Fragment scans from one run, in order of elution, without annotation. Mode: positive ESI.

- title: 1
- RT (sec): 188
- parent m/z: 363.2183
Mass;intensity
363.2166;100
361.1994;74
195.0237;20
345.2041;18
168.1006;16
297.1916;14
148.1235;14
159.1113;14
183.0809;14
220.0236;13
328.2022;13
349.0981;11
120.0817;11
122.0672;11
//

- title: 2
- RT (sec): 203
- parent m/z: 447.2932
Mass;intensity
412.2863;100
447.2888;59
337.2542;46
430.3002;24
147.1169;24
251.1223;24
413.2836;21
226.1427;21
227.1804;21
413.3147;17
319.2413;16
76.0420;16
332.1815;15
323.1997;15
//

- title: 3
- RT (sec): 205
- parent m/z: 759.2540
Mass;intensity
519.1545;100
537.1629;46
520.1562;38
475.1630;32
253.0738;21
235.0635;16
279.0546;15
297.0661;14
271.0841;13
285.0688;13
538.1667;11
476.1659;10
431.1734;10
315.0745;7
//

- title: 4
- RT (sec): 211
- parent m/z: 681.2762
Mass;intensity
299.1378;100
649.2479;19
430.1679;19
429.1688;17
530.2262;17
300.1428;13
585.1098;10
332.1891;10
411.3017;10
503.3859;10
221.0950;9
394.1558;9
662.8605;9
207.1092;9
//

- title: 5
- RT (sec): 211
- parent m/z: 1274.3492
Mass;intensity
1274.3485;100
358.1739;20
1264.9451;19
1153.9023;18
1254.0605;17
1250.3546;17
1270.8270;17
1237.4845;16
1258.8949;16
1261.8727;16
1228.0645;15
1255.4630;14
462.2185;14
1251.5239;14
//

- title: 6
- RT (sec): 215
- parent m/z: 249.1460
Mass;intensity
249.1456;100
241.0770;7
222.1546;6
191.1060;4
//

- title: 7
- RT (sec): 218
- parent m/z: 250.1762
Mass;intensity
250.1774;100
115.1099;9
102.0553;7
208.1109;7
110.0943;7
144.9479;7
232.0771;7
242.0808;6
175.0134;6
173.0468;5
189.1651;5
//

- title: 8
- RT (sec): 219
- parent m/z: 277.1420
Mass;intensity
277.1412;100
223.1542;7
230.8811;6
211.9813;4
275.2718;4
231.1122;4
105.0742;3
133.0647;3
161.1283;3
//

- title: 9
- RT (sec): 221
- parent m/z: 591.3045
Mass;intensity
589.3005;100
415.2825;63
381.3131;44
416.2728;35
125.9321;29
416.0571;28
196.8976;24
96.0884;23
199.0204;21
347.1394;21
270.9827;21
341.0296;21
512.1511;21
570.2569;21
//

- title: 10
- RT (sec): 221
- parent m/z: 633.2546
Mass;intensity
633.2523;100
299.1369;41
190.0815;10
427.1586;10
286.1322;8
285.1320;8
283.1044;7
317.1072;7
300.1424;7
287.1357;6
428.1575;5
339.1302;5
487.9417;5
516.2230;5
//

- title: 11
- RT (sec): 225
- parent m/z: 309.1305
Mass;intensity
309.1302;100
307.1884;18
164.1523;9
293.2150;7
81.0335;6
266.1296;6
291.1157;5
269.1363;5
80.9459;5
155.9493;5
126.0204;5
297.1047;5
224.9424;4
251.1618;4
//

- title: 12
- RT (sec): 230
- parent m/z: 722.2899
Mass;intensity
299.1348;100
419.1547;31
418.1478;26
559.2540;20
406.1410;19
273.1222;17
264.1239;15
539.0145;14
485.7907;14
445.1093;13
464.3799;12
173.1345;12
462.2384;12
706.2899;12
//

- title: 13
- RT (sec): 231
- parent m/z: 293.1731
Mass;intensity
293.1738;100
160.0573;31
291.1930;16
204.1325;11
136.1213;11
270.9521;11
275.0782;10
291.2701;10
134.9699;9
291.1711;9
278.1106;8
224.9980;7
149.1344;7
189.0949;6
//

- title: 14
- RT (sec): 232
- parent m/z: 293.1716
Mass;intensity
293.1723;100
279.0067;12
161.0658;10
190.1286;10
160.0548;9
260.0995;8
204.9595;7
268.0956;7
175.1813;7
212.9817;7
245.0667;7
249.1834;7
113.0193;5
207.0707;5
//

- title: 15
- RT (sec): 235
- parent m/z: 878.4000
Mass;intensity
308.1257;100
593.2609;32
309.1277;17
326.1357;15
594.2643;11
327.1336;4
595.2705;3
//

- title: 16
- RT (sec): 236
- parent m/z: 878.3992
Mass;intensity
308.1261;100
593.2590;23
309.1273;15
326.1344;9
594.2709;8
327.1334;5
865.0516;3
//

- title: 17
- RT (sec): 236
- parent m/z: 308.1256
Mass;intensity
308.1281;100
221.0130;13
253.1891;8
276.8715;7
209.1196;7
184.0900;7
243.0891;7
306.1691;6
249.0394;4
//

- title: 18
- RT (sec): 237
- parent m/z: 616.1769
Mass;intensity
616.1759;100
557.1605;33
540.0093;25
464.2212;16
614.1842;15
558.1746;12
477.9899;10
558.0098;10
559.2784;9
458.0634;8
395.9691;8
381.0283;8
498.1620;8
395.0340;7
//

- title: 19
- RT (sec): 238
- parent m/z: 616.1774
Mass;intensity
616.1738;100
540.0043;17
614.1654;17
558.0213;16
413.9747;14
290.9258;14
475.9993;13
331.9491;13
227.9245;13
329.2835;12
289.9430;12
480.2129;12
558.1684;11
308.1276;11
//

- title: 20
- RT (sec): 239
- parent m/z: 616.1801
Mass;intensity
616.1791;100
540.0037;25
331.9535;19
393.9671;15
352.9399;14
558.1375;13
477.9925;12
521.3359;11
331.1823;11
614.1855;11
192.0704;10
333.2009;10
557.1432;10
557.1726;9
//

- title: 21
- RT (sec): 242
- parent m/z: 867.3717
Mass;intensity
453.1684;100
454.1690;41
455.1691;16
437.1895;9
617.9998;4
269.0877;4
659.1784;4
231.0945;3
789.9889;3
//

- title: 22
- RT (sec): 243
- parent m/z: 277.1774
Mass;intensity
277.1764;100
238.1397;10
215.1122;9
125.1394;8
203.9160;7
186.8713;7
221.1139;7
259.2404;6
257.1910;4
//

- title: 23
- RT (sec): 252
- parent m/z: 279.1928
Mass;intensity
279.1949;100
228.9760;7
255.0956;6
140.1313;6
170.0618;6
196.8580;6
247.1395;5
225.2693;5
210.9597;3
//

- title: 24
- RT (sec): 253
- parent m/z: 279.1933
Mass;intensity
279.1924;100
161.1347;13
155.1453;12
154.9425;10
245.1861;9
210.1551;9
83.0773;9
231.9108;9
93.0682;8
95.0740;8
179.9118;6
189.1597;6
263.2109;6
//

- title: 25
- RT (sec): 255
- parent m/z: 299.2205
Mass;intensity
299.2176;100
93.0717;13
255.1473;10
263.1986;10
272.8732;10
283.0507;10
116.9494;9
95.0843;9
220.9751;8
181.0952;8
235.2045;8
264.2081;7
159.0035;6
253.2475;6
//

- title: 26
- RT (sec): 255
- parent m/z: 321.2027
Mass;intensity
321.1989;100
319.2255;33
304.1055;11
227.1219;11
179.1792;10
249.1628;9
275.1210;9
294.9126;9
281.1148;9
281.2068;8
319.1888;7
82.9470;6
316.2977;5
//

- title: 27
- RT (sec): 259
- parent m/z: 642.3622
Mass;intensity
339.2933;100
606.3416;33
642.3626;32
188.0958;24
480.2964;23
340.2986;21
498.2528;21
558.3112;21
464.2270;19
480.3299;19
291.1944;19
625.3544;17
131.0094;17
309.1566;16
//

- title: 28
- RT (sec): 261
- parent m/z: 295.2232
Mass;intensity
295.2234;100
277.2216;20
149.1329;16
151.1204;15
137.0813;15
179.1250;13
83.0835;12
279.2328;12
180.1466;11
255.2381;8
231.8953;8
293.1992;8
237.2191;6
105.0702;5
//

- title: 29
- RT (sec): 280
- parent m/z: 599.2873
Mass;intensity
313.1518;100
315.1528;20
314.1557;20
175.1135;10
297.1080;10
341.2944;9
225.1009;9
299.1427;8
542.6971;8
483.0561;8
315.1881;8
399.2113;7
165.9237;7
384.0662;7
//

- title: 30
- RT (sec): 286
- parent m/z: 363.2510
Mass;intensity
363.2523;100
361.2772;17
329.2504;11
361.3587;10
303.1445;9
361.2303;9
282.9264;8
320.2030;7
300.1483;7
283.2640;6
223.2048;6
80.9454;4
359.4346;4
//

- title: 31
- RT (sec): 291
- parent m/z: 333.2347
Mass;intensity
333.2385;100
283.2928;36
126.0571;12
197.0785;11
89.0578;9
231.1539;9
287.1660;8
255.2435;7
117.0718;7
293.2100;7
313.2424;7
240.2637;6
//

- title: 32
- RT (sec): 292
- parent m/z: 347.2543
Mass;intensity
347.2534;100
345.2412;28
164.1611;11
302.0291;10
301.2057;9
181.0996;8
345.1778;8
311.1012;7
298.0902;6
223.1354;5
331.2661;5
//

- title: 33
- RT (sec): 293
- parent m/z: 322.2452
Mass;intensity
322.2466;100
288.2734;27
146.0899;21
302.1096;17
167.1407;14
283.2592;14
320.2241;14
//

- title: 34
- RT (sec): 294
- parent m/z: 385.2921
Mass;intensity
385.2919;100
148.0717;12
83.0128;11
219.9407;9
346.1881;8
163.1106;8
340.8649;8
90.0907;8
95.0130;7
173.1292;7
334.2840;6
367.2097;6
288.6871;6
355.2089;6
//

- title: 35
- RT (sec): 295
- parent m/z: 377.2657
Mass;intensity
377.2669;100
375.2878;32
375.3227;14
337.2037;13
343.2191;12
187.1444;10
259.1997;10
345.2376;9
343.2666;9
356.1908;9
279.1900;8
359.2575;8
186.0963;8
329.3005;8
//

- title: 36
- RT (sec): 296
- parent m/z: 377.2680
Mass;intensity
377.2662;100
361.2628;16
133.0874;16
255.0979;15
343.2215;13
375.2857;13
284.1434;11
321.2447;11
263.2388;10
375.1704;10
292.7821;9
158.9629;8
335.2531;7
207.1367;7
//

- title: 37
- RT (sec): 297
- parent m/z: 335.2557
Mass;intensity
335.2531;100
319.3003;16
333.2392;14
320.3112;13
97.1011;11
135.1185;11
285.1419;8
109.0246;8
109.0993;8
191.1777;8
278.0946;7
274.2566;7
291.1605;6
319.2650;6
//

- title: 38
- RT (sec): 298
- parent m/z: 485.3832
Mass;intensity
430.3471;100
281.2440;89
99.0846;87
312.2004;81
449.3736;76
189.1698;73
289.2148;73
426.2904;73
151.1449;67
197.1823;67
403.3607;67
338.1751;63
366.3380;62
95.0824;60
//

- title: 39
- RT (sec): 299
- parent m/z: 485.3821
Mass;intensity
465.3603;100
431.3521;96
447.3463;79
347.2637;76
429.3386;66
482.3473;64
413.3420;59
291.2357;56
305.2540;52
345.2305;50
273.2242;49
313.2473;46
299.2655;44
125.0581;43
//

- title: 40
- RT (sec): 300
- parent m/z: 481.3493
Mass;intensity
481.3465;100
479.3617;18
339.2480;17
429.3381;17
447.3443;15
155.1054;14
478.3574;13
467.3735;12
171.1007;10
129.0585;9
80.9376;8
406.3425;8
405.3237;7
423.3520;7
//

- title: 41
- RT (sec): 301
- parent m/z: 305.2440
Mass;intensity
305.2456;100
187.1532;14
133.0996;10
219.1385;10
175.1403;9
234.1600;9
109.1033;9
283.1414;8
219.1699;7
127.0375;7
149.0952;6
261.1952;6
270.9514;6
261.1008;5
//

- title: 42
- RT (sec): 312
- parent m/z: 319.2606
Mass;intensity
319.2582;100
161.1324;23
175.1481;13
250.9258;13
83.0851;13
173.0533;13
101.0591;12
317.2086;11
256.0427;11
189.0863;9
229.1841;9
317.1206;8
//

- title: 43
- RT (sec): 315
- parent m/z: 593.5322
Mass;intensity
593.5340;100
575.5156;33
576.5184;18
591.4151;13
137.1294;13
95.0823;11
558.3294;10
279.2275;9
310.7646;9
343.2726;9
323.2402;9
195.1755;8
556.3340;8
191.1787;8
//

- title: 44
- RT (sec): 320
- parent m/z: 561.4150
Mass;intensity
561.4170;100
559.4017;39
559.4581;15
282.2761;13
299.3054;8
559.5256;7
163.1463;7
337.2307;6
543.4093;6
558.3910;5
226.1913;5
462.2495;5
279.1360;5
281.3013;4
//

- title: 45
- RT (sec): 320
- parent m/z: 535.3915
Mass;intensity
535.3939;100
339.2485;43
533.3795;39
503.4133;14
391.3572;13
501.3832;12
485.3987;9
253.1416;8
187.1467;8
502.4092;7
219.1356;7
519.3982;7
255.1559;6
340.2606;6
//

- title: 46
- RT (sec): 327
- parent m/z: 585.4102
Mass;intensity
585.4072;100
361.2344;75
583.3838;13
362.2372;12
363.2291;9
583.2772;8
299.1372;8
132.1012;6
140.0692;6
529.4286;5
101.0962;5
567.4466;5
283.1874;5
391.1992;5
//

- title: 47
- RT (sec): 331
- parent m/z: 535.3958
Mass;intensity
255.1589;100
535.3962;53
277.2148;47
533.3782;41
295.2313;26
256.1606;21
241.1892;13
257.1636;13
319.2970;13
491.2816;13
303.2261;11
449.3829;11
533.4613;11
533.4231;10
//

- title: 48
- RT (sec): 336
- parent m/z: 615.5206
Mass;intensity
613.4487;100
495.3489;73
337.2338;72
296.2319;62
568.3219;62
473.3583;53
338.2361;52
548.4693;41
612.2661;41
612.3408;41
184.8833;40
302.1528;40
595.3008;39
127.0734;38
//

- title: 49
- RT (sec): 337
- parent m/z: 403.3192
Mass;intensity
403.3197;100
360.3224;6
340.8972;5
109.1013;4
378.0175;4
401.3446;4
80.9473;4
107.0832;4
384.3257;4
271.8661;3
314.1302;3
388.3340;3
319.2648;3
377.9773;3
//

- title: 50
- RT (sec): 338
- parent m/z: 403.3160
Mass;intensity
403.3171;100
401.3404;6
277.1253;5
237.1733;5
356.7552;4
133.0862;4
229.1859;4
384.2675;4
114.0961;4
265.2148;4
83.0852;4
312.2987;4
335.3470;4
180.9745;4
//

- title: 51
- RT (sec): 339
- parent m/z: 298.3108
Mass;intensity
298.3128;100
215.8922;8
90.9747;6
135.1172;6
184.8890;6
261.2147;6
158.0947;6
164.1412;5
//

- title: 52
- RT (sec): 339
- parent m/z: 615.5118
Mass;intensity
613.4377;100
299.2602;46
295.2253;43
281.2513;41
317.2113;38
337.2365;38
263.2326;37
339.2528;30
300.2618;30
211.1638;28
216.9957;27
604.3328;25
570.3436;25
313.2237;24
//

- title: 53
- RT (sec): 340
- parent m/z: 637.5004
Mass;intensity
637.5009;100
635.4664;21
635.4241;20
291.2395;14
539.4938;13
473.3623;13
463.2891;12
601.3480;12
387.0890;11
359.2129;11
634.4845;10
635.3077;10
459.3682;10
603.5193;10
//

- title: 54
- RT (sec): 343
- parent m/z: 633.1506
Mass;intensity
633.1498;100
373.1061;9
631.4536;8
358.0703;6
225.0564;6
372.1074;6
223.0675;5
371.1009;5
616.4866;4
324.9270;4
357.0639;4
631.4067;4
237.1520;4
170.9922;4
//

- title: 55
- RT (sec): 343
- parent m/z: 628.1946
Mass;intensity
355.0704;100
223.0638;69
371.0985;44
372.1008;35
429.0886;33
373.0978;31
445.1170;29
357.0713;26
299.0567;24
356.0668;23
331.1080;22
281.0532;19
446.1178;16
297.0846;15
//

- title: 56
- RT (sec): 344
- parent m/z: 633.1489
Mass;intensity
633.1511;100
631.4736;13
331.1012;10
372.1028;8
299.0771;7
223.0596;7
356.0779;6
630.2405;6
373.1096;6
336.1522;5
308.1079;5
447.1250;5
227.0560;5
267.2641;5
//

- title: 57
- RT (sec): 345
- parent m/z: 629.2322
Mass;intensity
331.1041;100
629.2381;57
343.1029;33
355.0687;32
332.1089;21
285.0117;15
356.0755;15
344.1035;13
371.1008;12
167.0546;11
357.0723;10
310.1299;9
445.1205;9
345.2725;9
//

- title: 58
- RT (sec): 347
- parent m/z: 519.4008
Mass;intensity
239.1623;100
519.4031;66
517.3873;21
303.2291;21
240.1642;17
248.1699;6
503.4079;5
377.2686;5
321.2380;4
445.4035;4
383.3697;3
451.3824;3
486.4175;3
//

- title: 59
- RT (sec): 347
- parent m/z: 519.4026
Mass;intensity
519.4026;100
239.1625;97
303.2310;26
517.3954;13
237.1452;8
240.1693;8
304.2393;7
303.1967;4
517.3478;4
503.4134;4
469.4012;3
248.1668;3
347.2918;3
176.0731;3
//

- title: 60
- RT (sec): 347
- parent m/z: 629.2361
Mass;intensity
331.1019;100
343.1052;33
629.2291;31
332.1091;25
627.4641;13
344.1044;8
393.1874;6
265.2944;6
137.0105;5
294.2081;5
133.0819;5
309.1325;5
314.0906;5
299.1448;5
//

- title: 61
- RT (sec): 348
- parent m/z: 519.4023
Mass;intensity
239.1609;100
519.4006;85
303.2256;17
517.3952;12
240.1660;12
503.4081;8
505.4268;6
239.1307;5
459.4000;5
237.1528;5
457.4073;5
247.1608;4
487.4186;4
391.3497;4
//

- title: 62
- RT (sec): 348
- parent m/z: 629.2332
Mass;intensity
331.1046;100
629.2402;43
343.1050;39
332.1103;28
344.1087;15
627.4707;13
595.4387;11
391.1908;9
626.0259;9
626.4009;8
376.1846;7
553.3363;7
153.0944;7
263.2326;7
//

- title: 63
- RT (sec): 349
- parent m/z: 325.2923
Mass;intensity
325.2945;100
323.1614;8
262.0649;7
279.9042;7
111.0409;6
171.9454;6
297.7230;6
307.1186;6
217.0426;5
261.8909;5
227.0389;5
280.9130;5
270.2452;5
316.2234;5
//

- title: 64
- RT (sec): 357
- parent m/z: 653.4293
Mass;intensity
391.1976;100
653.4306;42
393.1929;22
392.1990;20
373.1885;16
299.2557;13
389.1825;12
374.1999;11
317.2622;9
177.1652;7
371.1724;7
619.4274;6
360.3373;6
650.4426;6
//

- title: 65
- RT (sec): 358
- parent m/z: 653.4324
Mass;intensity
391.1995;100
389.1878;43
373.1841;35
393.1917;35
392.2010;34
653.4312;24
371.1693;23
394.1991;23
651.4504;17
635.7701;15
375.1725;13
563.3792;13
273.1141;13
283.1312;13
//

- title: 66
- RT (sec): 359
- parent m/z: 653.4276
Mass;intensity
391.1968;100
653.4250;41
392.2086;35
373.1890;28
371.1682;23
394.1913;19
620.4393;17
375.1735;15
127.9646;14
389.1770;14
312.2995;14
407.1997;12
393.1877;12
651.3334;12
//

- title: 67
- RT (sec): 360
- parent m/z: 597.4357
Mass;intensity
561.4998;100
125.0954;85
279.2321;77
562.4879;62
235.1705;61
299.2576;60
319.2296;59
579.5024;59
594.4725;58
263.2325;53
573.3375;48
281.2443;47
545.4877;46
127.0711;43
//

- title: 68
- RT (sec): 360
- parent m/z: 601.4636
Mass;intensity
601.4632;100
599.4602;38
598.4481;30
281.2526;27
299.2532;26
465.2069;19
567.4023;18
246.2280;16
438.4020;16
240.0320;16
504.2618;15
111.1155;15
299.1388;14
303.0856;14
//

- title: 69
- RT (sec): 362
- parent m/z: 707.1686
Mass;intensity
707.1702;100
357.0717;6
224.0626;5
343.0150;4
372.1078;4
374.0963;4
359.0239;3
360.0309;3
298.0761;3
355.0675;3
431.0938;3
297.0805;3
667.4842;3
373.1003;2
//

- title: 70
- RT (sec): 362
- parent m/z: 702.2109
Mass;intensity
371.0981;100
355.0688;77
223.0633;57
445.1201;53
429.0822;47
297.0804;47
372.1001;45
341.0167;42
446.1206;41
356.0634;34
359.0284;31
281.0534;26
431.0897;26
357.0621;25
//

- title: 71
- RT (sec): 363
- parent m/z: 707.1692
Mass;intensity
707.1703;100
355.0776;4
371.0893;4
357.0641;3
447.1195;3
225.0608;3
445.1286;3
504.6921;3
372.1064;3
283.0468;3
373.0895;3
200.8681;2
703.8822;2
359.0598;2
//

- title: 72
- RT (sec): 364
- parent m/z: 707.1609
Mass;intensity
707.1699;100
372.1081;8
430.0848;7
357.0658;6
423.0508;6
445.1173;6
302.0779;5
704.5476;5
373.0999;5
641.4841;4
223.0731;4
285.8130;4
299.0599;4
447.1149;4
//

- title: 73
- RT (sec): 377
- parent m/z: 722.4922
Mass;intensity
685.4343;100
686.4391;26
607.3879;20
663.4617;19
552.3351;8
664.4594;7
551.3261;7
657.9699;4
198.9718;4
292.9211;4
685.1268;4
687.4482;4
495.2612;4
305.0720;4
//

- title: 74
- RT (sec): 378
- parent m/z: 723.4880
Mass;intensity
685.4360;100
686.4438;31
663.4449;13
607.3870;8
664.4591;6
495.2618;4
608.3953;3
//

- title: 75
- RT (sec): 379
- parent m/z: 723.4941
Mass;intensity
685.4370;100
686.4417;30
663.4547;11
664.4621;7
687.4380;7
607.3852;4
495.2616;3
//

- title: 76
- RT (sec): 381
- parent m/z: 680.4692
Mass;intensity
663.4477;100
607.3923;88
677.4054;39
220.8111;27
478.1431;27
455.3395;25
670.4999;25
341.7960;24
623.4990;24
664.4691;23
397.3313;22
608.3876;22
348.7854;21
270.1093;21
//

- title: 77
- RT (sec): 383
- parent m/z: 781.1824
Mass;intensity
781.1927;100
355.0677;19
372.1046;12
430.0801;11
447.1351;11
504.1051;11
559.5334;9
778.2294;8
371.0953;7
357.0552;7
373.0912;7
446.1159;7
223.0666;6
445.1210;6
//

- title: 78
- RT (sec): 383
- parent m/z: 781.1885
Mass;intensity
781.1871;100
373.0960;12
355.0684;9
357.0714;7
374.1012;6
372.0993;4
503.1322;4
625.4462;4
301.0667;4
356.0747;4
141.9458;3
139.0723;3
267.0046;3
505.0965;3
//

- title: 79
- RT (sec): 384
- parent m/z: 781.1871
Mass;intensity
781.1892;100
372.0985;6
371.1050;6
445.1316;5
341.0105;4
504.1077;4
664.4016;4
373.0932;3
375.0916;3
430.0913;3
167.0594;3
669.4489;3
778.2575;3
356.0769;3
//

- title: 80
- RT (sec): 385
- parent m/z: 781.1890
Mass;intensity
781.1856;100
372.1006;7
80.9454;6
373.0953;5
301.8130;5
726.3951;5
389.1234;5
297.0928;5
299.0702;5
447.1162;4
180.8931;4
735.3701;4
779.2299;4
339.1477;4
//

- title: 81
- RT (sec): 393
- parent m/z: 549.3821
Mass;intensity
549.3890;100
298.3427;54
263.1945;50
362.3528;47
408.0379;40
547.3814;38
256.9386;37
355.0800;35
196.8625;33
274.8664;33
275.0345;33
216.9382;32
547.3220;32
141.0683;31
//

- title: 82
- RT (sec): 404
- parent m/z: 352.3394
Mass;intensity
329.3228;100
352.3372;18
158.9606;15
330.3242;14
94.0374;9
93.0357;9
171.1582;8
161.1377;7
99.0600;7
105.0717;7
162.1322;7
87.0608;6
311.3057;6
336.3246;6
//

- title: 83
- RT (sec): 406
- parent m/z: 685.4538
Mass;intensity
683.4222;100
342.7728;90
600.8978;90
406.9234;80
488.2558;78
621.3563;78
256.8195;73
351.8070;73
439.8023;73
621.4504;69
519.2145;67
276.8696;65
419.2609;63
575.3566;63
//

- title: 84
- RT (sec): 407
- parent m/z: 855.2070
Mass;intensity
855.2098;100
373.0992;26
355.0704;25
356.0685;20
371.0980;19
447.1115;17
429.1012;17
445.1171;16
299.0607;16
341.0220;12
198.8588;9
301.0508;9
342.7521;8
359.0283;8
//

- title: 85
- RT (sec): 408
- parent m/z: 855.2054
Mass;intensity
855.2064;100
373.1058;27
357.0717;22
372.1025;18
371.1042;14
817.2028;11
360.0301;10
362.3609;9
285.0096;9
282.8156;9
415.0321;8
341.0153;8
216.9190;8
503.1035;7
//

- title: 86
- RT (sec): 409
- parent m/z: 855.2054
Mass;intensity
855.2061;100
373.0947;19
224.0614;15
357.0647;14
371.0896;13
374.0983;12
446.1180;12
447.1085;11
372.1042;10
356.0624;10
429.0898;9
814.9882;8
677.1257;8
259.9385;7
//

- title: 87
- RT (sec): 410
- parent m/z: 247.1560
Mass;intensity
124.0878;100
189.1169;13
80.9472;10
138.8946;9
203.0261;9
206.1446;8
90.9771;7
190.1196;7
221.9168;7
207.1444;5
129.9394;4
//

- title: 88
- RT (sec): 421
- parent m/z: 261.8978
Mass;intensity
95.0155;100
220.8786;100
245.1494;51
//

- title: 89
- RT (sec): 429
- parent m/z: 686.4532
Mass;intensity
221.9744;100
208.8947;80
129.9892;73
400.7500;70
90.9770;66
80.9482;59
214.9597;58
225.8794;53
210.8867;50
295.6821;50
351.0012;50
356.9663;50
366.7768;50
371.1293;50
//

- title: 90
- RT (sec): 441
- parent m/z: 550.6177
Mass;intensity
298.3468;100
529.2983;62
366.8015;61
185.0482;58
549.0717;54
82.9453;51
142.9358;49
513.3455;49
196.8660;48
382.7892;48
215.0645;45
548.6179;45
210.0289;44
452.7794;44
//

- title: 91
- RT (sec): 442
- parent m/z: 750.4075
Mass;intensity
711.3825;100
709.3741;90
710.3815;41
712.3943;39
693.3509;26
299.0257;15
723.9293;12
204.0693;11
332.8376;10
693.3953;10
422.8775;9
87.0548;9
380.3079;9
664.8973;8
//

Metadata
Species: Homo sapiens
MS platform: maXis
Preparation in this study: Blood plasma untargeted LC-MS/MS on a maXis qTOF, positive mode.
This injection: clinical group: after antibiotics; method: LC-MS/MS positive mode maXis; material: blood plasma; treatment: probe drugs (omeprazole, dextromethorphan, caffeine, midazolam); time: 240 min after dosing
Study: INN - Drug Metabolism Blood
Accession: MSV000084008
